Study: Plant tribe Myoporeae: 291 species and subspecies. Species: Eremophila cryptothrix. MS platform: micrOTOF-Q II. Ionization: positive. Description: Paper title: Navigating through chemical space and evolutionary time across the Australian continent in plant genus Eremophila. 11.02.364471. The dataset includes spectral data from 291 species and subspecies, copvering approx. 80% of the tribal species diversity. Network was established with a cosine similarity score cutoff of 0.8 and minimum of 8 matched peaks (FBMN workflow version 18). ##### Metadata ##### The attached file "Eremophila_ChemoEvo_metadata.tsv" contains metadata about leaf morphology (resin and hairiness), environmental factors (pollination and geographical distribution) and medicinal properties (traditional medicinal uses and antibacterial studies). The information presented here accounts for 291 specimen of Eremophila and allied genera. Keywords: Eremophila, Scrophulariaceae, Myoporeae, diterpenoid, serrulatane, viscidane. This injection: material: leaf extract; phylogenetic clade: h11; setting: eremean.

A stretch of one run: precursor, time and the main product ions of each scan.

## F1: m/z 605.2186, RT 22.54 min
Mass                 RelativeIntensity
=========================================
219.174              557
276.234              639
501.285              526
502.230              752
503.230              1000
577.243              526

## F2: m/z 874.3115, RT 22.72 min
Mass                 RelativeIntensity
=========================================
591.259              1000
592.268              354
593.259              167
680.646              49

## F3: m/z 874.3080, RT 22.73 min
Mass                 RelativeIntensity
=========================================
591.253              1000
591.537              26
591.946              26
592.259              367
593.248              129
815.393              40

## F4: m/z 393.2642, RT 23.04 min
Mass                 RelativeIntensity
=========================================
253.288              25
376.261              1000
377.258              280
378.265              27

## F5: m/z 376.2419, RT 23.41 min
Mass                 RelativeIntensity
=========================================
292.200              706
293.184              471
293.260              404
302.192              1000

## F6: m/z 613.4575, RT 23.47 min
Mass                 RelativeIntensity
=========================================
95.081               196
107.083              220
109.101              526
133.103              264
259.206              376
261.216              196
333.245              328
334.241              218
335.263              1000
336.249              266
337.274              724
489.337              200
503.368              215
521.449              244
539.439              247
557.389              215
557.448              200
595.466              394

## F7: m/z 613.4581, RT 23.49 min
Mass                 RelativeIntensity
=========================================
81.068               239
95.091               327
109.098              509
123.116              301
133.102              222
161.133              261
241.194              279
259.212              415
261.222              546
279.229              242
333.242              318
335.251              1000
336.269              244
337.267              557
349.304              230
595.471              415
596.462              313
596.553              222

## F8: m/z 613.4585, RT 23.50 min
Mass                 RelativeIntensity
=========================================
67.053               214
95.087               231
109.101              224
121.096              321
123.116              198
147.115              216
159.115              216
161.130              188
175.142              249
259.204              399
333.237              412
335.253              1000
335.310              244
336.264              201
337.264              311
503.374              254
595.465              533
596.474              256

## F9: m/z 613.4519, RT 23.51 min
Mass                 RelativeIntensity
=========================================
67.052               339
93.069               413
95.084               261
109.099              580
135.115              505
147.117              396
149.135              265
259.222              396
261.217              661
279.238              268
295.224              410
333.242              466
335.264              1000
336.259              569
337.269              791
503.359              261
595.463              915
596.463              315

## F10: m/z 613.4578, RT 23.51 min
Mass                 RelativeIntensity
=========================================
95.085               371
107.083              249
123.113              414
135.113              313
149.128              295
187.142              222
259.215              240
259.273              219
261.218              404
269.224              225
333.240              301
335.253              1000
336.265              410
337.279              441
539.436              237
544.397              240
595.462              812
596.458              362

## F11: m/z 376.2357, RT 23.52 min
Mass                 RelativeIntensity
=========================================
218.125              386
274.197              417
292.216              674
293.187              1000
302.187              462
358.232              644

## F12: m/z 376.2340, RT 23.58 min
Mass                 RelativeIntensity
=========================================
209.122              446
292.209              429
293.193              945
294.208              408
302.189              1000
303.185              489
303.234              342

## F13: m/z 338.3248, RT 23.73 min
Mass                 RelativeIntensity
=========================================
69.069               654
71.085               509
81.070               283
83.085               844
85.101               309
95.085               356
97.064               338
97.100               1000
100.075              516
109.100              409
111.080              389
111.118              339
114.092              350
121.101              313
125.093              215
128.106              252
135.117              333
149.132              211

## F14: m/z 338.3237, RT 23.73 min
Mass                 RelativeIntensity
=========================================
69.069               907
71.085               369
81.071               283
83.085               1000
85.100               242
93.071               226
95.085               515
97.065               264
97.101               733
100.073              281
107.084              300
109.100              227
111.078              285
111.117              398
114.092              387
121.099              385
128.106              225
135.115              317

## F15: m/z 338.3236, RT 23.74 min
Mass                 RelativeIntensity
=========================================
69.069               528
71.086               326
81.069               312
83.084               1000
85.102               322
86.058               234
95.085               416
97.063               376
97.100               702
100.076              298
107.085              264
109.100              371
111.078              359
111.114              227
114.091              499
121.099              230
135.119              336
139.110              169

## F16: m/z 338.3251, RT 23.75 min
Mass                 RelativeIntensity
=========================================
69.069               709
71.083               539
81.069               405
83.084               954
85.100               339
95.084               586
97.064               209
97.101               1000
100.073              325
109.100              408
111.079              264
111.114              366
114.089              492
121.100              447
128.105              338
135.117              236
139.106              202
149.127              262

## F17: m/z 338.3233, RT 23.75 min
Mass                 RelativeIntensity
=========================================
69.069               943
71.083               450
81.070               309
83.085               1000
85.102               214
95.084               515
97.064               332
97.101               956
100.075              384
109.099              379
111.079              251
111.115              308
114.090              386
121.100              320
125.096              196
128.109              321
135.119              314
142.118              202

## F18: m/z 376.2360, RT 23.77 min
Mass                 RelativeIntensity
=========================================
292.201              346
293.191              533
302.179              1000
302.217              570
302.261              407
359.269              243

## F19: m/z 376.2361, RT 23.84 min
Mass                 RelativeIntensity
=========================================
208.152              260
209.130              480
292.201              1000
293.180              853
294.222              309
302.187              779
303.193              378

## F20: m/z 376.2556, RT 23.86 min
Mass                 RelativeIntensity
=========================================
209.127              71
219.168              48
275.236              59
289.271              46
292.208              99
293.197              137
302.188              92
376.254              1000

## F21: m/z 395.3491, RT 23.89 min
Mass                 RelativeIntensity
=========================================
69.068               60
71.084               55
81.069               63
85.108               58
95.089               51
107.089              88
109.103              56
121.104              73
123.112              51
147.117              97
149.128              56
159.126              100
346.258              51
376.258              1000
377.263              837
378.259              107
378.370              75

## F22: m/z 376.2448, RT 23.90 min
Mass                 RelativeIntensity
=========================================
209.123              663
211.135              425
218.124              277
292.200              1000
293.183              802
294.194              252
302.186              990
343.218              262

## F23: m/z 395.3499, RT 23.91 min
Mass                 RelativeIntensity
=========================================
69.067               75
81.068               92
93.068               56
95.083               74
97.103               52
109.101              63
113.938              52
145.099              103
147.116              57
159.116              110
161.125              61
173.123              77
175.146              82
243.206              66
376.257              1000
377.257              729
378.267              161

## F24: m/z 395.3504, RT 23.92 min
Mass                 RelativeIntensity
=========================================
71.082               65
81.069               174
95.087               82
98.099               65
105.065              56
109.101              67
111.085              58
132.089              63
133.103              57
135.116              122
145.097              63
147.113              121
159.115              173
161.130              88
292.242              71
376.258              958
377.257              1000
378.267              130

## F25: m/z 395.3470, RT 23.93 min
Mass                 RelativeIntensity
=========================================
67.056               86
69.068               57
81.068               151
95.085               118
109.100              103
113.136              63
133.099              73
135.117              78
145.096              126
147.117              159
159.115              131
161.136              87
173.130              60
241.181              87
287.279              57
376.259              1000
377.257              848
378.263              87

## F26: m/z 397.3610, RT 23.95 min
Mass                 RelativeIntensity
=========================================
71.084               504
81.069               744
95.085               834
98.098               474
105.069              564
109.094              444
110.097              436
133.096              609
135.118              602
141.163              504
145.097              692
147.116              1000
151.143              436
161.134              932
229.189              444
275.263              391
378.338              496

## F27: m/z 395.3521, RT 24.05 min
Mass                 RelativeIntensity
=========================================
69.070               46
71.086               117
81.070               112
95.086               69
111.120              90
123.119              72
125.096              57
132.036              51
133.102              90
145.106              110
147.121              77
159.117              107
161.129              49
203.180              58
376.259              1000
376.342              96
377.262              779
378.268              141

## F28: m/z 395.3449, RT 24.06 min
Mass                 RelativeIntensity
=========================================
109.102              54
125.131              80
131.088              69
133.109              61
145.105              84
147.115              93
148.117              66
159.117              126
185.130              61
293.181              89
294.260              62
303.197              116
376.259              811
377.259              1000
378.271              89

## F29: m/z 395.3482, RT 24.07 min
Mass                 RelativeIntensity
=========================================
71.084               73
81.068               148
83.085               97
84.088               64
95.084               96
127.157              64
131.085              109
133.100              78
145.102              134
146.119              72
147.115              141
147.144              68
159.115              210
241.191              68
302.186              71
376.257              1000
377.264              719
378.263              126

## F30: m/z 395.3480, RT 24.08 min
Mass                 RelativeIntensity
=========================================
81.069               63
93.070               107
95.089               84
107.086              75
123.116              59
131.084              65
133.098              90
145.101              122
147.115              80
159.117              158
161.130              60
302.183              69
303.193              64
358.242              90
376.260              1000
377.254              996
378.258              193
378.335              78

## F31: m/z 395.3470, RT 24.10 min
Mass                 RelativeIntensity
=========================================
69.077               61
81.064               92
85.097               73
91.050               67
106.085              62
109.099              89
131.091              60
133.108              61
145.096              159
147.114              95
159.116              144
201.161              79
204.197              69
213.151              80
376.259              1000
377.258              821
377.320              169
378.257              109

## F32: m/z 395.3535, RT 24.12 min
Mass                 RelativeIntensity
=========================================
97.100               64
123.124              55
128.145              53
130.903              57
131.084              70
133.100              82
145.100              86
147.114              97
159.112              62
209.132              70
292.194              64
294.215              79
302.182              53
376.254              1000
376.414              69
377.261              678
378.262              95
395.359              133

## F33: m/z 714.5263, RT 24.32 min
Mass                 RelativeIntensity
=========================================
97.111               61
227.118              63
233.246              78
262.252              604
263.270              72
280.259              111
395.399              59
504.468              59
504.516              115
505.456              65
516.476              505
517.480              135
518.491              93
534.489              1000
535.486              503
696.539              557
697.525              329
698.556              60

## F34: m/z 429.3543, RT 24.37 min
Mass                 RelativeIntensity
=========================================
69.083               356
81.068               278
84.074               252
85.101               299
95.085               433
97.104               371
111.117              417
125.057              319
133.100              252
135.109              315
137.095              319
155.116              371
157.094              376
161.092              371
163.114              278
243.186              299
393.353              531
411.363              1000

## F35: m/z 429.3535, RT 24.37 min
Mass                 RelativeIntensity
=========================================
83.084               986
95.083               408
97.059               437
97.102               451
109.099              584
123.074              437
123.115              437
145.094              352
147.113              479
155.108              408
161.135              352
175.112              627
201.162              500
253.212              514
271.204              535
411.361              1000
412.364              887

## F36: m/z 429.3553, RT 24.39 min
Mass                 RelativeIntensity
=========================================
79.050               306
81.073               483
85.104               322
95.086               450
109.103              422
111.117              367
137.164              317
145.101              356
149.095              317
163.139              461
175.116              594
196.112              400
199.147              350
215.159              339
296.256              383
393.346              333
411.366              1000
412.353              350

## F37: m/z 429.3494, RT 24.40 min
Mass                 RelativeIntensity
=========================================
71.097               482
81.069               546
93.081               440
95.084               709
119.089              397
122.102              347
147.116              907
151.142              482
175.108              610
299.244              355
369.322              404
393.333              347
411.368              1000
412.398              390

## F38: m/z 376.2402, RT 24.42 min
Mass                 RelativeIntensity
=========================================
209.122              504
292.198              880
293.184              1000
293.237              451
302.190              962

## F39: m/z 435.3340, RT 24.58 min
Mass                 RelativeIntensity
=========================================
59.047               74
107.085              238
133.098              270
149.139              65
161.096              144
179.105              1000

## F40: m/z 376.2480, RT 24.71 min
Mass                 RelativeIntensity
=========================================
125.079              289
209.123              361
210.139              344
292.196              1000
293.187              545
302.185              922

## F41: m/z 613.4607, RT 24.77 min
Mass                 RelativeIntensity
=========================================
83.090               258
121.103              268
133.100              268
165.168              268
241.192              292
259.199              244
259.239              321
262.266              263
267.170              292
323.256              249
324.252              268
333.239              383
335.253              1000
336.253              349
337.276              234
503.394              426
595.488              502
596.466              354

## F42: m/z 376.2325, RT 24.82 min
Mass                 RelativeIntensity
=========================================
209.129              289
292.199              1000
293.184              636
302.188              821

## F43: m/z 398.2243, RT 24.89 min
Mass                 RelativeIntensity
=========================================
161.161              1000

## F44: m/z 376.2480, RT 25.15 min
Mass                 RelativeIntensity
=========================================
210.123              333
219.148              333
293.185              1000
302.178              418

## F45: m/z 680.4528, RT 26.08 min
Mass                 RelativeIntensity
=========================================
495.261              62
551.346              132
607.390              371
608.391              170
608.480              55
663.447              1000
663.674              57
664.454              507
665.467              74
666.487              55

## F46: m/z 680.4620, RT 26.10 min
Mass                 RelativeIntensity
=========================================
95.054               55
551.330              67
551.387              78
552.302              46
607.385              475
608.376              238
608.480              47
609.400              122
663.449              1000
664.450              444
665.467              77

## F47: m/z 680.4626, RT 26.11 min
Mass                 RelativeIntensity
=========================================
199.147              34
495.266              51
496.282              38
539.691              40
551.328              76
552.331              40
553.391              38
607.387              345
608.393              186
663.457              1000
663.705              39
663.780              39
664.458              468
665.460              113

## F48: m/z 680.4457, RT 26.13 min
Mass                 RelativeIntensity
=========================================
551.323              119
551.374              84
607.385              342
608.332              53
608.389              226
609.376              114
609.431              63
663.451              1000
664.444              585
665.461              177
666.410              52

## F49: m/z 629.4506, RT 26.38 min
Mass                 RelativeIntensity
=========================================
239.138              705
315.271              680
317.205              898
335.254              1000
616.986              923
